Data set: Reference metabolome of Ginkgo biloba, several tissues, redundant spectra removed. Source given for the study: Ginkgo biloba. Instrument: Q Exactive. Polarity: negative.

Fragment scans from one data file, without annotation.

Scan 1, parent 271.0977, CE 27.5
271.0978=999 152.0104=506 124.0153=246 238.0632=142 253.0870=129 210.0682=79 256.0742=50 173.0598=46 165.0185=44 125.0236=30 139.0388=27 109.0281=22 65.0018=20 96.0202=17 97.0283=16

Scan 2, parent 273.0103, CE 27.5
168.9983=999 126.9874=402 125.0082=184 169.9997=79 183.0138=37 141.9747=32

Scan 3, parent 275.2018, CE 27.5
275.2019=999 59.0125=123 231.2112=78 247.0963=27 177.1647=17 108.0377=14 158.9984=14 117.8590=13 133.0007=13 128.9244=12

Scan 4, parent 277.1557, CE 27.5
277.1557=999 129.1021=542 147.0440=167 164.0707=120 91.0539=79 130.0861=78 162.0675=68 233.1656=52 112.0754=44 145.0678=41 141.1020=34 59.0124=31 90.9845=31 87.0073=28 127.0574=28 189.0574=27 146.0809=19 82.0648=17

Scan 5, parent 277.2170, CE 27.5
277.2173=999 59.0125=58 233.1545=22 121.0277=20 241.0921=13 235.1334=11 275.2024=10 71.0124=9 233.1909=9 205.1588=8 194.9545=7 233.2279=5

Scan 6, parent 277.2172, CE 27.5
277.2173=999 59.0122=19 233.2258=6 259.2061=5 261.2530=5

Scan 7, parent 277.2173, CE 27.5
277.2173=999 59.0124=86 233.2276=12 205.1226=11 259.2062=8 96.9586=5 121.0283=5 233.1190=5

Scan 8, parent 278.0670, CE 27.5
132.0290=999 88.0390=285 119.0490=110 115.0024=100 278.0676=68 71.0124=40 114.0182=34

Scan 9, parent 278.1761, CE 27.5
278.1762=999 84.0440=566 193.1227=168 59.0123=32

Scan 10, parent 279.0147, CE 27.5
147.0440=999 191.0342=670 279.0147=489 119.0489=163 163.0391=138 178.9978=119 68.9967=48 91.0539=43 103.0540=42 235.0244=41 148.0475=36

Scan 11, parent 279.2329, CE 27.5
279.2330=999 59.0124=5

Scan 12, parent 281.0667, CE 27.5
193.0499=999 134.0361=490 178.0263=334 149.0597=143 137.0232=51 194.0533=47

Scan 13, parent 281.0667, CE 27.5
193.0499=999 134.0361=597 178.0263=392 149.0596=164 137.0232=54 194.0532=46

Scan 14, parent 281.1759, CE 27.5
183.1019=999 263.1654=870 59.0124=388 97.0645=257 121.1010=102 219.1755=77 67.0175=56 95.0489=56 139.1116=54 101.0231=52 157.0863=51 88.0390=50 221.0668=50 165.0909=47 161.0445=35 264.1694=35 147.0805=33 71.0125=32 57.0331=31

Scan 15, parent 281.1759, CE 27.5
59.0124=999 169.0860=639 281.1762=385 111.0801=202 183.1018=202 88.0388=153 263.1656=147 221.0664=144 193.0717=90 101.0231=86 125.0961=79 161.0441=78 235.1700=76 153.0910=65 87.0074=54 127.0755=54 71.0124=49 73.0281=46 237.1494=46 171.1020=44 85.0281=37 139.1119=37 151.0752=36 57.0330=35 149.0965=35 193.1227=34 89.0229=33

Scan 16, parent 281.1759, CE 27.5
263.1653=999 281.1758=627 219.1750=420 59.0124=387 97.0644=129 165.1277=112 135.0805=81 151.1120=78 165.0908=69 88.0389=53 181.0865=50 264.1693=50 95.0488=46 183.1019=42 193.0709=40 101.0230=38 221.0663=38 245.1543=38 161.0447=36 57.0331=35 195.1023=35 71.0488=33 181.1226=33 97.0281=32 153.0911=32 83.0489=31 113.0959=31 133.0649=31

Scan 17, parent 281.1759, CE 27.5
169.0861=999 111.0802=352 281.1756=332 59.0124=189 263.1655=146 183.1019=130 125.0959=117 235.1695=55 141.0909=41 88.0389=36 171.1015=36 170.0895=33 237.1502=33 153.0907=32 199.0969=32 155.1064=31

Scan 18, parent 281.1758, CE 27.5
169.0861=999 59.0124=343 281.1757=317 111.0801=277 263.1654=178 183.1019=158 125.0958=105 235.1700=100 88.0389=59 141.0910=52 153.0914=51 171.1016=48 127.0751=39 123.0799=38 139.1117=37 71.0125=33 199.0967=33 170.0899=32 237.1481=32 101.0234=31

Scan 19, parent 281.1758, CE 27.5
59.0124=999 281.1758=452 155.1067=375 219.1752=296 263.1655=214 125.0959=196 97.0644=146 221.0663=131 88.0389=121 165.1272=108 183.1017=108 123.0802=95 237.1854=94 266.0952=93 101.0231=80 161.0451=78 153.0915=63 87.0077=57 111.0806=54 71.0127=51 165.0921=51 265.0874=49 139.0759=47 83.0491=46 57.0331=41 159.0448=41 71.0489=40 183.1385=40

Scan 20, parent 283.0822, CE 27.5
195.0656=999 150.0311=610 165.0547=562 180.0419=189 89.0230=74 195.1129=65 59.0124=51 88.0390=48 221.0084=43 239.0189=37 193.0131=34 283.0815=34 196.0692=32

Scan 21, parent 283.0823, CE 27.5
87.0073=999 195.0655=796 59.0124=289 283.0826=187 136.0518=120 135.0439=104 151.0755=54 121.0647=45 123.0437=45 196.0687=36 221.0809=34

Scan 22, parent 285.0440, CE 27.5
120.9952=999 119.0489=608 285.0407=124 163.0390=79

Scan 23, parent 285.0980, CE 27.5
59.0124=999 89.0229=786 71.0124=420 120.9952=346 119.0338=261 101.0230=208 113.0230=194 119.0488=184 179.0553=152 85.0280=73 225.1602=55 161.0442=51 123.0440=48 131.0342=34 143.0341=33

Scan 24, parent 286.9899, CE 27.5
196.9936=999 171.0140=367 268.9792=349 286.9899=188 210.0253=187 154.9826=159 171.0289=132 96.9683=128 168.0143=126 68.9968=120 189.0397=87 224.9888=87 78.9576=78 168.9985=77 155.0187=74 197.9948=68 227.0517=65 113.0082=49 129.0033=48 72.9916=45 125.0084=43 127.0388=43 143.0188=42 180.9985=39 199.0099=38 109.0283=37 141.0033=36 71.0123=35

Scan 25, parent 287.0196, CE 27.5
287.0198=999 187.0393=443 243.0297=360 215.0344=217 199.0393=78 159.0441=63 143.0491=60 171.0447=44 214.0269=33 186.0321=28 213.0185=26 242.0210=24 115.0538=22 188.0428=22 197.0228=21 226.0272=21 158.0361=20 244.0334=16

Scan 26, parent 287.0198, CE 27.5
287.0199=999 187.0393=501 243.0296=410 215.0344=258 199.0395=83 143.0491=72 159.0440=61 214.0262=53 171.0442=52 242.0211=35 186.0311=33 213.0185=29 197.0238=27 115.0539=24 158.0359=23 188.0426=23 243.1380=21 226.0275=17 96.9587=16 131.0490=16 137.0232=16

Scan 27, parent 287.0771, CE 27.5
125.0232=999 83.0124=146 57.0332=67 103.0023=49 146.9924=49 59.0124=44 149.0233=42 254.0432=40 72.9917=34 81.0331=33

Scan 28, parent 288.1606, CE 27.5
288.1608=999 134.0236=378 136.0393=342 135.0316=84 109.0281=58 108.0442=50 176.0340=38 137.0228=20 93.0332=15 81.0331=14 149.0473=13 59.0122=12

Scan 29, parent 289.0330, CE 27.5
191.0554=999 96.9682=111 85.0280=76 78.9576=47

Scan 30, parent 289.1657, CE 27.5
71.0124=999 101.0230=769 85.0281=587 59.0124=570 113.0231=444 73.0281=366 161.0444=250 83.0124=178 99.0073=125 159.0282=101 95.0123=77 89.0231=73 55.0174=60 57.0331=58 87.0075=46 127.1117=42 97.0280=38 143.0341=33
